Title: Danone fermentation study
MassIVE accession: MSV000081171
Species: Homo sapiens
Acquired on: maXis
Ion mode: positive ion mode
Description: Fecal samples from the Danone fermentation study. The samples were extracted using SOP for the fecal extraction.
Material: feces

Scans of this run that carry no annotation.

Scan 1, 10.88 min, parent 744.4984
strong (>30%): 744.498 742.532 725.495
medium (5-30%): 742.857 741.556 740.613 726.173 725.834 678.614 677.621 676.587 609.483 309.286 200.125

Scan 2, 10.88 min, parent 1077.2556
strong (>30%): 1077.251
medium (5-30%): 1075.731 1074.788 1074.269
weak (<5%): 1075.316 1075.255 1073.777 995.169 967.611 679.483 505.346 389.263 115.076 87.042

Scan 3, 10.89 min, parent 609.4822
strong (>30%): 609.484 327.227
medium (5-30%): 606.914 606.538 606.383 588.402 351.242 328.230 304.988 283.269 267.156 233.172 226.952 87.044

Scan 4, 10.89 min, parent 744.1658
strong (>30%): 744.167 725.827
medium (5-30%): 742.566 742.516 741.603 741.550 741.485 740.611 725.497 676.590 609.475 327.227 309.280 87.044

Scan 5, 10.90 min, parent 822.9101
strong (>30%): 822.909
medium (5-30%): 821.251 820.916 820.580 820.235 819.892 819.634 815.251 795.553 525.856 516.854 325.222 175.131 101.070

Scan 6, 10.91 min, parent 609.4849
strong (>30%): 609.484 327.226
medium (5-30%): 328.227 226.957
weak (<5%): 607.504 606.523 606.426 548.406 454.499 337.108 164.922 158.973 157.107 108.989

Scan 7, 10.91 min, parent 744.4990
strong (>30%): 744.492
medium (5-30%): 742.846 742.560 742.503 741.560 740.610 726.167 725.831 725.491 609.496 461.333 327.229 309.277 87.042

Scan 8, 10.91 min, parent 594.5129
strong (>30%): 594.518 327.338 310.311
medium (5-30%): 328.339 311.317 309.328 215.155
weak (<5%): 591.483 591.089 527.359 526.301 476.082 295.204 282.279

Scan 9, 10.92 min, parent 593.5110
strong (>30%): 593.510
medium (5-30%): 310.310
weak (<5%): 591.754 591.490 591.427 591.069 590.413 573.528 338.352 327.339 312.320 311.312 309.334 228.177

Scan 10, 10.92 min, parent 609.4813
strong (>30%): 609.482 327.233
medium (5-30%): 607.562 607.477 365.067 328.232 302.205 87.044
weak (<5%): 606.493 329.236 258.163 244.169 198.961 186.127

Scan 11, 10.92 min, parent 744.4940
strong (>30%): 744.497 742.843 725.835
medium (5-30%): 742.616 742.507 740.615 726.490 726.171 725.504 725.161 609.479 327.227 309.280 87.044

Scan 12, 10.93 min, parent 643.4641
strong (>30%): 643.465 641.428 640.911 640.411 233.072
medium (5-30%): 641.927 641.533 640.545 639.535 609.479 366.135 338.101 337.099 333.203

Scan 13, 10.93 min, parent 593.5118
strong (>30%): 593.512
medium (5-30%): 327.338 311.312 310.314
weak (<5%): 591.494 591.389 591.169 590.731 590.403 337.104 328.341 310.257 309.324 173.082

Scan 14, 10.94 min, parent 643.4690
strong (>30%): 640.920 640.416 233.077
medium (5-30%): 641.936 641.524 641.454 641.377 640.532 609.475 333.201 327.225 249.104 186.125 87.044

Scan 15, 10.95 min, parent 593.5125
strong (>30%): 593.511
medium (5-30%): 310.311
weak (<5%): 591.487 590.736 590.435 590.400 590.058 574.528 420.840 328.343 327.341 311.324 309.331 158.962

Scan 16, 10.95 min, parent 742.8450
strong (>30%): 742.838 740.608 739.611 725.504 203.129 87.044
medium (5-30%): 741.213 740.157 725.838 725.165 707.460 401.234 316.206 258.162

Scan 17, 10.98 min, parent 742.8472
strong (>30%): 742.843 739.604 401.224 87.044
medium (5-30%): 741.186 740.618 740.585 739.018 384.268 322.921 203.129 200.124 117.090 81.030

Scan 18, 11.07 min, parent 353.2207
strong (>30%): 230.141 148.087
medium (5-30%): 290.917 231.144 191.013
weak (<5%): 338.354 337.145 312.846 295.892 268.771 267.848 264.892 229.150 124.077

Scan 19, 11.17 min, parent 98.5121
strong (>30%): 96.010 87.004
medium (5-30%): 97.010 95.011 90.949 88.005 86.005 77.999
weak (<5%): 89.004 82.994 79.021

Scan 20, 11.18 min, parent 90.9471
strong (>30%): 88.005 87.004
medium (5-30%): 89.000 88.070 78.999 78.000

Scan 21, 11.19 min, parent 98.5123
strong (>30%): 96.010 87.004
medium (5-30%): 97.011 95.014 90.949 88.004 77.998
weak (<5%): 84.950 77.967

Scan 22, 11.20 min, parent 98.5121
strong (>30%): 96.009 87.005
medium (5-30%): 90.948 88.006 80.974 77.998
weak (<5%): 97.005 95.980 95.009 86.007 78.999

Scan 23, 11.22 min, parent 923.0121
strong (>30%): 923.016 789.988 677.980
medium (5-30%): 790.992 678.982 675.977 657.956 565.964 545.958 321.929 319.933 250.911 247.933 245.936

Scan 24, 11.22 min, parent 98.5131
strong (>30%): 96.009 87.004
medium (5-30%): 97.010 96.996 95.013 90.945 79.001
weak (<5%): 88.006 82.996

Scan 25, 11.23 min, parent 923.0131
strong (>30%): 923.013 789.990 677.979
medium (5-30%): 790.994 678.981 565.963 451.958 433.943 321.928 319.933 250.912 248.917 247.931 245.938

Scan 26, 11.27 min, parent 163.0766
strong (>30%): 163.076
medium (5-30%): 159.970 139.981 131.975 118.943 117.983 105.035 105.004 97.006

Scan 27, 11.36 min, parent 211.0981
strong (>30%): 149.059 105.034
medium (5-30%): 206.935 201.926 193.932 193.123 189.226 188.927 170.917 162.901 152.904
weak (<5%): 198.121 173.933 143.998

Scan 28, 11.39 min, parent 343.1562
strong (>30%): 163.075 105.033
medium (5-30%): 333.297 318.897 298.893 287.871 164.077
weak (<5%): 321.907 295.874 283.024 275.916 220.868 190.922 106.036

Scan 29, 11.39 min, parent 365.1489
strong (>30%): 363.002 351.357 343.374 319.353 317.840 307.350 305.366 302.342 300.878 300.844 295.853 249.867 197.016 131.088

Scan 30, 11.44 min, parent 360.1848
strong (>30%): 163.074
medium (5-30%): 347.844 337.887 320.917 314.877 313.755 307.347 300.879 299.886 296.865 262.889 252.859 164.083 105.033

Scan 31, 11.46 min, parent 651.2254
strong (>30%): 337.105
medium (5-30%): 597.073 588.856 584.112 546.728 451.875 424.792 338.103 321.824 310.289 149.061 114.041
weak (<5%): 312.388 249.253

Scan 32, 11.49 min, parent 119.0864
strong (>30%): 119.088 107.973 105.016 96.995 90.909

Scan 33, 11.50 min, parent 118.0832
strong (>30%): 118.085
medium (5-30%): 94.944 76.933
weak (<5%): 108.961

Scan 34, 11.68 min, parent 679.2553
strong (>30%): 365.135 337.103
medium (5-30%): 629.300 621.782 617.050 593.866 570.762 486.467 454.809 397.337 366.136 338.111 217.069 95.051

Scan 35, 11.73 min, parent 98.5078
strong (>30%): 96.008 87.006
medium (5-30%): 90.948

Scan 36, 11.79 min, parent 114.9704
strong (>30%): 90.946
medium (5-30%): 109.959 108.958 100.942

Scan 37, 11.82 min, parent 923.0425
strong (>30%): 789.988 677.973 321.930 247.933
medium (5-30%): 790.987 657.972 565.961 545.960 453.945 433.936 339.945 319.930 250.914 245.935

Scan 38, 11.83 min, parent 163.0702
strong (>30%): 105.033
medium (5-30%): 139.988 136.956 121.016 119.003 118.967 117.978 117.958 116.965

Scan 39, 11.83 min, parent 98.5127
strong (>30%): 96.009 87.002
medium (5-30%): 97.010 90.950 80.975

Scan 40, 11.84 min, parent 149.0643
strong (>30%): 105.033
medium (5-30%): 140.949 121.027 111.040 110.004

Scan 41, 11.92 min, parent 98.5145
strong (>30%): 96.010 87.004 77.998
medium (5-30%): 97.009

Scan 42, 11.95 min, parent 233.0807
strong (>30%): 233.079
medium (5-30%): 219.916 218.065 217.928 215.024 211.936 210.933 209.937 209.063 201.069 197.007 189.954 170.917 105.031

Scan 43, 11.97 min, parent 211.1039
strong (>30%): 149.060 105.033
medium (5-30%): 207.949 199.923 191.951 191.936 188.926 186.919 154.130 151.063 150.063 123.050 113.964 105.013

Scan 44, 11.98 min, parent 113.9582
strong (>30%): 90.948
medium (5-30%): 108.956 100.942

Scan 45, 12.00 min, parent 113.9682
strong (>30%): 108.957 90.948
medium (5-30%): 108.016 100.942 97.067 92.946

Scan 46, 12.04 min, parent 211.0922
strong (>30%): 149.060 105.032
medium (5-30%): 204.973 188.922 170.913 153.090 150.062 114.998
weak (<5%): 193.928 193.049 181.943 143.995 125.989 109.104

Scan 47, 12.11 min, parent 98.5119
strong (>30%): 96.010 87.004
medium (5-30%): 95.011 90.947 88.944 86.006

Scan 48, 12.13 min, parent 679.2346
strong (>30%): 365.134 337.103
medium (5-30%): 375.059 367.158 366.141 365.101 358.065 339.766 339.117 338.107 336.952 150.042
weak (<5%): 366.099 124.074

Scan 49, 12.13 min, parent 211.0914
strong (>30%): 149.060 105.033
medium (5-30%): 204.930 193.933 188.928 168.922 164.109 156.955 153.083 151.064 150.064 117.003 105.008 77.040

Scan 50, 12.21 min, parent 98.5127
strong (>30%): 96.010 87.004
medium (5-30%): 97.010 90.947 88.001 86.004 82.941

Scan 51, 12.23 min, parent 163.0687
strong (>30%): 105.032
medium (5-30%): 144.954 143.000 140.952 139.976 135.970 119.967 117.979 107.089 106.042

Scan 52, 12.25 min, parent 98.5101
strong (>30%): 96.010 88.002 87.006 80.974 78.000

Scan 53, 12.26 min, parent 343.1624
strong (>30%): 163.075 105.033
medium (5-30%): 164.079
weak (<5%): 327.855 295.009 294.858 258.957 254.883 253.855 233.037 202.911 163.042 149.061 106.036

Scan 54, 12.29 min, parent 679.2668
strong (>30%): 365.135 337.102
medium (5-30%): 653.918 581.946 581.725 438.926 367.135 366.123 341.836 339.118 338.108 335.176 327.804 163.079

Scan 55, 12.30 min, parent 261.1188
strong (>30%): 258.915 256.940 250.921 249.004 237.929 226.888 195.972 157.020 154.025 149.986 135.972 119.000 105.032

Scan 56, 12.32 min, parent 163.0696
strong (>30%): 105.034
medium (5-30%): 141.960 118.940 117.979 115.001 109.100 106.033 91.060 85.028

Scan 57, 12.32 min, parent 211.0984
strong (>30%): 149.061 105.035
medium (5-30%): 202.994 193.931 188.918 180.906 168.972 150.065 106.039
weak (<5%): 192.141 182.078 158.957 145.096 77.039

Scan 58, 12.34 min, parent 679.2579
strong (>30%): 366.138 365.134 337.107
medium (5-30%): 664.715 634.227 591.686 588.852 575.486 517.995 474.044 338.110 246.925 169.088 163.080

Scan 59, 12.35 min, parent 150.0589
strong (>30%): 105.032
medium (5-30%): 141.947 140.959 137.033 133.023 132.004 107.968 101.945 80.992 75.042

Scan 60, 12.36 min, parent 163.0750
strong (>30%): 163.074 105.033
medium (5-30%): 139.983 137.158 124.008 106.036 105.111 88.039

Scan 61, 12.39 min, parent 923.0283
strong (>30%): 789.991 677.974
medium (5-30%): 790.997 657.977 566.948 565.962 453.953 341.929 321.930 299.927 250.913 247.934 245.937 229.924

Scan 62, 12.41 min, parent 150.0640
strong (>30%): 150.063 105.032
medium (5-30%): 140.952 126.971 122.018 106.036 105.070 99.004 94.027

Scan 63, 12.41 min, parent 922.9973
strong (>30%): 789.990 677.977
medium (5-30%): 791.004 565.959 543.958 454.937 433.944 341.941 321.931 319.933 250.917 248.914 247.934 246.914

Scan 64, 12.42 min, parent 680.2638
strong (>30%): 365.134 337.104
medium (5-30%): 540.892 367.144 366.134 338.107 163.077 105.032
weak (<5%): 631.786 609.719 544.483 532.799 511.133 106.037

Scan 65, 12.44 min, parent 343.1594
strong (>30%): 163.075
medium (5-30%): 164.077 163.048 105.032
weak (<5%): 227.797 191.010 134.972 106.035 95.047

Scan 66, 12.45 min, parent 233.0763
strong (>30%): 233.078
medium (5-30%): 211.936 209.066 197.010 105.043 105.031
weak (<5%): 216.026 215.027 211.210 193.926 188.926 179.008 160.993 126.969

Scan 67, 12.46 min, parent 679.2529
strong (>30%): 366.141 365.135 337.103
medium (5-30%): 449.988 338.105
weak (<5%): 606.394 554.899 547.888 495.059 480.494 436.278 434.918 367.144 150.861

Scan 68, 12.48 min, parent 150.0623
strong (>30%): 150.065 105.034
medium (5-30%): 145.843 131.933 122.017 106.039 95.048

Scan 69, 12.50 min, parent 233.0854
strong (>30%): 215.016 211.940 197.013 105.033
medium (5-30%): 221.075 218.066 216.034 211.905 209.061 208.988 201.939 196.970 193.923 188.921

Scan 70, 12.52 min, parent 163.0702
strong (>30%): 105.033
medium (5-30%): 143.994 139.979 123.042 118.983 116.001 106.030 95.049 93.068 84.959 77.040

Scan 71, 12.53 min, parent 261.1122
strong (>30%): 239.271 238.902 236.875 230.945 207.135 204.943 198.943 130.892

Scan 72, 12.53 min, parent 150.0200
strong (>30%): 105.035
medium (5-30%): 144.981 128.130 122.020 106.037 77.039

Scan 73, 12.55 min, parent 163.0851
strong (>30%): 105.033
medium (5-30%): 143.065 140.968 125.099 84.960

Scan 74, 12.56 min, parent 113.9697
strong (>30%): 108.959 90.947
medium (5-30%): 100.943 90.029 75.943

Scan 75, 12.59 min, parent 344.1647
strong (>30%): 163.076
medium (5-30%): 164.080 105.034
weak (<5%): 334.374 295.873 264.894 206.999 95.052 77.035

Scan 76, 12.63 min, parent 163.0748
strong (>30%): 163.073 105.034
medium (5-30%): 139.978 138.034 137.058 131.046 118.971

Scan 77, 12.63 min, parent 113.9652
strong (>30%): 113.963 90.948
medium (5-30%): 109.954 108.959
weak (<5%): 100.943 96.004

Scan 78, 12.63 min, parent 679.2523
strong (>30%): 365.135 337.108
medium (5-30%): 622.649 589.007 423.022 366.143 338.108
weak (<5%): 607.957 588.721 547.479 365.065 346.868 338.049 160.996

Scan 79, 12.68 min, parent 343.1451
strong (>30%): 163.075
medium (5-30%): 164.077 105.033
weak (<5%): 341.270 334.089 289.871 276.896 268.877 201.850

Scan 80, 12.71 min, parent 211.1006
strong (>30%): 150.061 149.060 105.034
medium (5-30%): 195.102 186.966 170.913 155.979 150.138 149.034 147.926 147.073 106.040 88.970 84.957

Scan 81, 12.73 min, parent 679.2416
strong (>30%): 365.138 337.102
medium (5-30%): 515.375 366.137 338.107
weak (<5%): 644.807 642.622 591.280 493.949 407.062 367.141 173.991 105.045

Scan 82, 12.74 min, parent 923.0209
strong (>30%): 923.013 789.986 677.976 247.932
medium (5-30%): 790.995 678.967 657.965 565.962 563.963 433.944 321.931 319.936 250.911 245.936

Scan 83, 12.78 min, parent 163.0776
strong (>30%): 163.075 105.034
medium (5-30%): 145.103 141.044 123.046 117.981 95.045

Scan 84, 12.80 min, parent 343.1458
strong (>30%): 163.075 105.033
medium (5-30%): 283.026 181.211 165.083 164.077 106.039
weak (<5%): 338.853 318.895 293.361 280.821 256.947 202.904 163.023

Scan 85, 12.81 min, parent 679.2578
strong (>30%): 365.135 337.104
medium (5-30%): 598.888 516.358 366.143 339.108 338.110
weak (<5%): 614.597 476.768 466.877 341.889 288.826 235.208 164.075

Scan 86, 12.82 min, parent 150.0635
strong (>30%): 150.064 105.033
medium (5-30%): 148.196 147.005 146.017 132.002 131.930 126.974 122.021 112.954 106.034 99.003 95.049

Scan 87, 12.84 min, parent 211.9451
strong (>30%): 149.060 105.033
medium (5-30%): 201.935 197.012 196.948 193.931 162.008 150.063 149.025 143.039 125.077 106.043 84.958 77.038

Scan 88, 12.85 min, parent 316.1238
strong (>30%): 149.059
medium (5-30%): 150.063 105.034

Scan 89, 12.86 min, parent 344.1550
strong (>30%): 163.076 105.033
medium (5-30%): 164.081 163.036 106.037
weak (<5%): 334.181 324.390 320.936 318.899 299.260 268.041 149.057 130.999 99.105

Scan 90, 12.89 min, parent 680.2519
strong (>30%): 365.136 337.103
medium (5-30%): 366.139 365.092 338.108 274.301
weak (<5%): 609.799 600.223 583.332 535.706 514.368 480.919 340.114 293.010

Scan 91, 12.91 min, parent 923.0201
strong (>30%): 923.014 789.992 677.976
medium (5-30%): 790.992 678.980 657.971 565.967 453.948 339.939 321.928 319.934 250.914 247.934 229.920
